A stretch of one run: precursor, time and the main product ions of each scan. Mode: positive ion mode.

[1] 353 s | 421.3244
```text
405.161:100
351.123:33
369.152:20
387.155:20
364.342:17
296.294:17
412.180:17
414.994:16
237.187:15
265.072:15
126.048:14
293.860:13
314.845:13
363.337:13
371.127:13
419.172:12
290.933:12
320.290:12
371.087:11
411.168:11
358.148:11
335.848:10
```

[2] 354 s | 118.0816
```text
113.962:100
100.022:32
```

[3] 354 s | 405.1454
```text
351.127:100
233.177:51
275.114:48
331.190:47
191.019:37
107.082:31
373.166:30
369.139:29
387.149:28
403.295:27
231.086:25
325.136:23
283.131:22
191.126:21
331.228:19
351.363:8
262.772:4
```

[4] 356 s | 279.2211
```text
137.130:100
95.084:62
270.076:61
123.121:55
223.167:53
152.151:50
181.122:38
232.096:38
81.067:34
182.130:34
243.225:31
167.107:31
155.148:30
177.122:30
199.169:28
131.085:26
151.144:26
83.046:26
109.061:26
133.102:25
163.114:25
262.221:25
```

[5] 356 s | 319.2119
```text
317.297:100
256.234:62
106.086:52
269.921:38
257.239:36
301.212:28
287.112:26
255.251:24
300.271:12
```

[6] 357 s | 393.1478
```text
297.241:100
331.214:47
259.158:47
261.172:37
287.190:27
349.220:27
377.197:26
313.221:19
305.217:15
332.232:15
305.188:13
350.231:13
314.171:12
243.166:12
245.175:12
390.032:12
262.191:11
316.190:11
381.016:11
213.165:11
363.202:10
247.085:10
```

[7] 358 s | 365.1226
```text
224.118:100
349.202:85
363.217:78
325.162:69
323.125:68
347.290:66
317.213:63
363.260:59
341.203:53
197.046:51
162.135:50
172.958:49
273.167:46
300.885:46
295.043:38
343.123:34
353.722:17
347.176:17
```

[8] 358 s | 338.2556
```text
143.029:100
125.092:99
240.056:89
136.005:77
```

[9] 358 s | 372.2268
```text
275.255:100
107.070:48
355.208:34
187.036:23
276.271:19
268.263:19
292.153:15
339.161:14
266.962:12
279.893:12
321.172:11
309.190:10
231.088:10
292.280:9
370.334:9
```

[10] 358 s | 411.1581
```text
331.213:100
393.161:81
243.162:49
287.188:48
261.172:38
349.225:34
259.158:31
225.152:28
394.170:26
305.202:22
223.135:20
332.214:19
313.207:13
279.192:12
269.181:11
350.241:11
262.177:9
297.197:8
241.151:8
347.185:8
288.187:7
226.150:7
```

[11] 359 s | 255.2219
```text
237.215:100
219.208:72
167.138:49
153.124:37
149.178:31
196.031:28
244.936:27
95.081:27
179.178:25
125.090:24
170.072:22
219.268:22
85.097:20
143.106:19
135.116:17
239.154:16
101.094:16
101.055:15
221.889:11
97.095:10
107.090:9
195.208:8
```

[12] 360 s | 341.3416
```text
296.295:100
297.295:18
325.173:14
262.270:13
291.080:10
329.905:9
329.182:8
245.861:7
301.209:3
325.211:2
```

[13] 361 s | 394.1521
```text
297.242:100
365.851:33
241.154:24
263.078:20
264.876:20
338.755:19
353.145:19
314.233:18
349.659:18
250.263:16
191.037:15
377.193:15
388.086:15
272.156:14
259.158:13
262.197:13
279.182:13
303.189:13
298.253:12
349.216:12
313.203:12
209.007:12
```

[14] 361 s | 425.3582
```text
322.310:100
323.312:20
324.318:3
265.251:1
```

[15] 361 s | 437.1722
```text
375.240:100
261.176:32
287.191:32
331.210:30
243.161:23
259.155:19
419.175:18
225.150:17
269.178:14
420.182:13
421.224:12
241.154:12
279.184:12
265.153:10
277.162:10
342.266:10
357.230:10
373.249:10
393.244:9
341.261:9
305.199:9
289.183:8
```

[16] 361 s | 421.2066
```text
341.265:100
342.268:18
399.170:4
419.176:3
343.270:3
305.129:3
341.664:2
358.200:2
401.352:2
398.142:2
266.127:2
317.171:2
180.996:2
415.170:2
366.979:2
229.076:2
247.002:2
255.165:2
274.849:2
412.169:2
348.311:2
360.677:2
```

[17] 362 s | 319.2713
```text
89.057:100
133.085:84
151.100:61
152.099:41
241.140:41
317.199:38
111.117:29
279.338:29
269.914:27
278.932:24
131.068:23
265.009:21
303.222:20
287.077:17
301.788:17
97.106:10
```

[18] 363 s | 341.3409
```text
296.293:100
163.074:77
297.289:21
128.036:20
227.236:19
125.983:15
326.874:11
277.067:11
245.242:10
299.129:10
267.230:9
261.104:6
```

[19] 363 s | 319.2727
```text
151.096:100
89.057:86
317.210:40
133.086:37
152.103:18
170.196:13
223.925:12
89.075:11
127.149:11
107.068:10
258.254:10
175.151:10
257.247:10
213.217:10
153.127:9
312.060:8
303.224:7
299.157:6
90.101:4
263.152:2
```

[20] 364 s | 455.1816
```text
437.187:100
375.240:20
438.193:16
439.192:12
243.164:12
376.242:9
261.173:8
287.186:6
373.199:6
225.153:6
331.214:5
357.227:5
313.207:5
453.167:4
241.146:4
269.173:4
349.226:4
358.234:3
259.158:3
261.217:3
226.159:2
374.212:2
```

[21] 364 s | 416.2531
```text
319.282:100
320.288:34
336.306:17
151.100:9
263.122:8
334.956:6
164.928:6
337.331:6
405.017:6
352.857:5
414.438:5
321.286:5
120.089:5
397.306:5
225.155:5
399.237:5
113.070:4
314.073:4
332.851:4
328.232:4
368.867:4
287.113:4
```

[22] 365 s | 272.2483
```text
255.231:100
254.246:32
256.236:27
211.206:14
95.087:9
129.077:6
111.084:5
238.229:5
```

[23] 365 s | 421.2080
```text
341.265:100
342.270:27
343.274:3
419.169:1
```

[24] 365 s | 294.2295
```text
277.216:100
121.095:50
161.128:46
276.193:29
256.888:28
107.081:10
```

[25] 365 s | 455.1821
```text
437.184:100
375.236:32
373.205:31
438.191:28
331.214:24
439.189:18
287.185:17
243.155:12
437.381:12
225.155:12
261.170:12
261.136:11
376.242:11
297.297:11
349.221:10
256.100:9
279.181:9
305.200:9
376.290:9
440.177:9
357.218:9
165.049:9
```

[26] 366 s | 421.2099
```text
341.267:100
342.271:21
419.175:10
365.146:9
387.286:6
384.125:5
313.072:5
343.274:5
321.143:4
339.161:4
419.296:4
419.229:4
379.144:3
277.007:3
344.806:3
350.884:2
262.226:2
341.371:1
```

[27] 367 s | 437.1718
```text
419.175:100
435.280:68
331.208:65
263.232:42
305.203:41
233.061:39
279.177:38
419.299:37
249.160:33
333.130:31
406.265:31
241.113:30
416.234:30
190.953:30
383.161:30
287.185:29
371.172:29
401.176:27
375.247:24
280.299:24
312.192:24
173.979:24
```

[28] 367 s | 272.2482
```text
270.309:100
235.203:54
229.035:48
254.217:46
256.204:38
253.215:33
```

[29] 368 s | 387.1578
```text
369.163:100
190.951:30
351.150:16
370.165:10
172.943:9
385.295:9
154.933:7
285.104:5
197.230:4
353.160:4
100.062:4
379.127:4
379.374:4
369.429:4
208.963:3
290.840:3
372.947:3
385.342:3
372.418:3
234.154:3
370.347:3
371.159:3
```

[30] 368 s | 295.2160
```text
277.217:100
161.134:22
278.217:20
259.205:13
151.111:13
109.100:12
203.143:12
153.091:11
107.087:10
109.115:10
91.053:10
189.119:9
273.140:9
95.046:9
277.269:9
98.072:9
255.085:9
173.113:8
231.217:8
208.113:7
270.818:7
96.094:6
```

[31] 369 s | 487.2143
```text
367.281:100
450.502:72
416.797:66
284.893:60
383.286:56
399.263:55
485.210:54
471.341:52
237.074:48
371.864:47
177.110:45
407.279:44
485.323:44
133.083:40
423.187:39
289.149:38
384.280:36
227.131:35
292.002:34
187.135:33
469.104:32
291.183:32
```

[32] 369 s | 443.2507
```text
363.309:100
364.316:25
195.121:14
177.109:12
133.085:6
233.121:5
429.269:5
372.185:5
259.143:4
111.119:4
292.178:4
89.085:4
259.088:4
275.084:4
244.131:4
333.159:4
365.309:4
190.165:4
257.251:3
247.078:3
373.291:3
107.066:3
```

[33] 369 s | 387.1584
```text
369.164:100
370.162:15
190.955:12
333.140:10
289.209:7
136.918:6
172.943:5
208.966:5
155.930:5
122.028:5
371.189:5
353.183:4
195.078:4
327.182:4
269.169:4
308.907:4
351.143:3
353.139:3
385.296:3
136.939:3
349.180:3
138.918:3
```

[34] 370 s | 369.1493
```text
190.952:100
136.921:87
154.930:79
208.965:59
351.153:55
172.941:47
268.258:26
367.377:24
127.150:24
331.210:23
135.026:23
87.065:18
186.922:18
349.236:18
354.827:17
294.871:17
217.143:16
164.069:16
344.867:16
271.197:16
367.196:15
191.160:14
```

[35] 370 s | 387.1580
```text
369.161:100
370.159:24
154.932:21
190.950:18
351.147:14
333.142:11
172.942:10
371.152:9
308.912:9
271.203:9
290.894:8
208.959:7
282.147:7
325.249:7
247.086:6
371.185:6
177.090:6
85.097:6
366.126:6
113.133:6
269.173:5
229.073:5
```

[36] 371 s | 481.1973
```text
419.268:100
401.250:39
261.171:35
261.054:34
346.825:33
349.066:31
451.232:28
365.198:28
244.164:27
225.148:26
313.244:26
346.863:26
262.181:26
315.194:25
331.219:24
243.162:24
345.856:24
357.232:24
458.309:24
207.051:24
359.236:24
337.987:23
```

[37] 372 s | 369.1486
```text
190.951:100
172.942:78
333.142:45
367.365:43
192.950:33
217.077:31
289.212:26
353.151:26
322.315:25
154.931:23
367.289:22
281.927:21
263.874:21
210.884:20
208.958:19
351.158:19
344.872:18
231.108:18
289.180:17
323.301:16
317.088:15
310.157:14
```

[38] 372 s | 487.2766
```text
407.335:100
408.340:33
239.146:19
133.083:6
409.342:6
257.072:4
407.286:4
257.247:3
319.278:3
169.191:3
485.321:3
178.111:3
295.059:3
113.129:3
244.955:2
213.229:2
455.700:2
377.218:2
245.096:2
111.115:2
97.059:2
134.087:2
```

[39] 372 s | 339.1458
```text
223.009:100
324.914:96
337.238:80
337.200:70
207.086:64
303.882:59
150.063:58
283.090:58
293.211:54
142.937:50
337.072:49
291.167:38
335.898:35
276.203:28
279.216:20
```

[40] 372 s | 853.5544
```text
525.236:100
531.256:62
525.272:34
535.276:33
272.836:32
233.072:31
445.297:30
592.406:29
708.281:29
851.192:28
850.521:27
631.410:26
531.212:25
341.940:25
591.341:25
247.164:25
535.773:25
467.203:24
635.748:23
339.833:23
563.309:22
686.883:22
```

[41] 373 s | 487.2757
```text
407.337:100
408.339:31
133.085:17
239.149:10
89.060:8
257.245:6
177.105:4
195.122:3
301.272:3
409.345:3
392.851:3
202.974:2
243.105:2
247.101:2
189.164:2
195.209:2
454.351:2
109.097:2
213.221:2
221.134:2
485.279:2
85.096:2
```

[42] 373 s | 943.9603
```text
525.241:100
531.252:98
467.446:50
915.423:37
533.271:36
682.170:28
693.390:28
721.839:28
123.072:27
882.549:26
653.191:25
437.183:24
513.951:24
922.486:23
195.100:23
527.256:23
291.230:22
618.304:22
503.264:21
903.976:21
337.210:20
532.242:20
```

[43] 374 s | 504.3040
```text
407.335:100
424.362:81
408.341:45
133.084:41
239.143:28
323.857:21
364.893:17
425.356:16
439.127:16
347.917:15
486.341:15
180.114:14
85.099:14
263.882:13
488.297:13
178.097:13
204.088:12
311.816:12
115.079:12
348.159:12
374.851:12
446.299:12
```

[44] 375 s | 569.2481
```text
489.310:100
233.064:39
490.312:35
189.039:28
251.078:26
331.215:22
401.255:20
375.245:19
313.208:17
567.214:17
357.229:13
287.185:13
277.085:12
259.084:10
269.178:10
402.267:9
419.272:8
305.204:8
226.158:8
123.041:7
121.103:7
181.037:7
```

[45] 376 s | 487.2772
```text
407.335:100
408.340:43
177.116:22
436.229:21
306.827:17
311.063:16
431.330:15
477.225:15
145.026:15
337.099:14
383.801:14
351.861:14
376.022:14
97.095:14
365.341:14
179.070:13
169.196:13
374.096:13
409.345:13
429.988:13
239.154:13
407.455:12
```

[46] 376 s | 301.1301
```text
275.170:100
240.225:84
281.236:73
293.166:69
239.133:67
279.156:66
275.142:62
299.053:62
241.174:60
282.911:50
277.180:44
240.157:34
```

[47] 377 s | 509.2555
```text
429.317:100
430.320:18
507.487:10
429.256:6
505.322:6
506.811:6
300.855:5
424.348:5
364.198:5
477.963:5
492.091:5
509.259:5
452.530:5
485.299:5
245.195:4
418.068:4
499.764:4
266.193:4
210.152:4
431.316:4
477.327:4
475.078:4
```

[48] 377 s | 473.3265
```text
457.316:100
121.070:48
275.162:45
311.181:42
392.985:38
436.691:36
212.916:35
420.761:35
310.173:31
401.256:31
458.323:30
236.142:29
454.226:29
202.088:29
269.180:28
327.201:28
471.319:27
411.221:26
284.850:25
317.142:21
309.190:21
183.136:21
```

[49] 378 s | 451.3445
```text
283.179:100
373.391:64
145.130:61
133.078:48
331.904:43
402.945:42
302.274:40
442.834:39
279.224:37
419.274:36
257.258:34
421.249:33
432.839:33
301.279:31
115.110:30
161.052:30
409.181:30
427.008:29
421.210:29
436.776:28
212.928:27
239.141:27
```

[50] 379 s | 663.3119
```text
543.384:100
661.454:45
544.384:22
661.313:11
649.380:8
583.368:8
327.135:8
287.146:7
563.404:7
239.089:6
489.312:6
502.866:6
496.209:6
495.333:6
308.126:6
545.386:5
637.289:5
245.143:5
219.146:5
363.248:5
195.066:5
427.294:5
```

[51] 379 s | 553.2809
```text
473.344:100
474.349:31
551.324:11
133.085:6
528.986:5
398.860:4
475.368:4
537.999:4
299.905:4
509.777:4
505.295:4
489.791:4
163.111:4
234.114:4
257.245:4
549.779:4
551.037:3
502.682:3
506.834:3
356.821:3
553.279:3
551.411:3
```

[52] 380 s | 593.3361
```text
495.390:100
517.371:79
496.391:38
512.417:34
513.417:30
514.422:9
133.084:7
327.202:6
497.403:6
321.852:5
356.214:5
301.270:4
169.191:4
518.371:4
491.974:4
89.056:4
389.322:4
177.109:4
451.381:4
395.274:4
521.764:4
93.069:4
```

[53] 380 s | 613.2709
```text
233.067:100
533.331:96
251.081:44
277.095:28
534.342:26
401.251:26
489.308:21
303.112:21
259.082:19
189.043:19
207.052:17
287.187:17
490.315:16
331.216:15
427.238:13
535.338:12
445.280:11
321.121:11
235.066:10
375.805:9
234.072:9
225.150:8
```

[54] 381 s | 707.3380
```text
587.414:100
588.416:63
606.442:17
239.087:17
608.423:16
589.426:13
109.099:12
499.372:10
363.246:9
442.271:9
395.836:8
607.430:8
596.249:8
605.411:8
195.064:8
160.016:7
525.312:7
338.172:7
283.113:7
627.458:7
632.270:7
236.046:7
```

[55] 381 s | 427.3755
```text
324.326:100
325.326:44
326.331:4
367.160:4
382.185:3
191.170:3
347.345:3
309.168:3
316.841:2
159.054:2
325.370:2
300.287:2
389.857:2
162.022:2
363.240:2
182.158:2
235.210:2
323.898:2
349.883:2
247.083:2
409.168:2
353.223:2
```

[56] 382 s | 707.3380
```text
587.411:100
588.415:39
606.420:15
605.422:14
608.432:11
543.390:10
627.471:10
607.445:9
287.146:9
184.074:8
603.411:8
265.100:7
377.238:6
627.410:6
589.418:5
259.194:5
644.076:5
620.310:5
427.324:5
544.387:4
```

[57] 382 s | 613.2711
```text
533.336:100
233.067:58
251.083:44
445.277:31
489.309:30
531.887:29
549.785:29
287.199:29
375.234:28
555.323:26
397.350:25
407.913:25
189.054:24
352.193:24
494.167:24
287.141:23
519.723:23
274.157:22
177.109:21
255.076:20
417.275:20
221.071:20
```

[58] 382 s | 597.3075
```text
517.370:100
518.373:35
579.739:16
366.138:15
416.348:14
595.342:14
594.825:12
581.776:12
464.871:11
186.135:11
183.098:11
249.171:11
502.425:11
536.897:10
372.880:10
467.860:10
443.215:10
444.808:10
413.219:10
500.022:10
385.339:9
430.870:9
```

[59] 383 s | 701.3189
```text
605.424:100
606.425:26
621.390:8
607.429:5
233.071:4
277.092:3
251.080:3
699.584:3
445.274:2
189.042:2
527.306:2
622.389:2
321.087:2
509.775:2
441.344:2
577.364:2
495.330:2
602.461:1
605.512:1
287.187:1
556.239:1
566.273:1
```

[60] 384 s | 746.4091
```text
649.449:100
650.455:42
651.450:9
233.068:7
277.095:6
649.546:3
621.395:3
189.047:2
357.236:2
730.423:2
665.393:2
445.279:2
667.426:2
207.056:2
375.242:2
347.133:2
631.436:2
358.224:2
650.297:2
666.422:1
287.036:1
258.247:1
```

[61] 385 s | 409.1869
```text
406.697:100
358.728:46
358.231:35
324.164:29
315.189:28
397.861:28
177.114:25
89.063:24
325.233:24
359.233:24
350.212:24
368.926:24
349.188:24
316.093:23
298.181:21
305.800:21
375.009:21
323.196:20
221.131:20
372.887:20
370.877:19
390.264:19
```

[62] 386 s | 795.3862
```text
675.463:100
676.482:65
695.483:54
715.515:53
688.064:35
532.341:31
680.984:27
254.871:25
486.794:25
527.143:25
663.713:24
451.822:23
776.444:22
523.323:22
292.222:22
161.096:21
531.932:21
587.406:21
269.084:21
694.476:20
199.092:20
693.467:20
```

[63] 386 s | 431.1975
```text
325.328:100
133.090:37
324.327:34
428.708:32
247.094:27
211.059:23
380.240:23
118.088:22
428.373:20
428.396:20
388.941:20
179.093:19
326.323:17
429.207:17
421.452:16
392.863:14
270.022:14
415.200:13
413.311:13
184.077:12
283.027:12
344.977:11
```

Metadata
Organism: Homo sapiens
Mass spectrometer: maXis
Study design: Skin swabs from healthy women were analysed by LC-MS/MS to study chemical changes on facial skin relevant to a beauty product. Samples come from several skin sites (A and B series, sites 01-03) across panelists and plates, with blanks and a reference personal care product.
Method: C18 reverse phase, ESI positive, maXis
Clinical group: healthy
Material: facial skin swab
Extract: ethanol-water 1:1
Project: Shiseido skin samples
Keywords: skin, beauty products
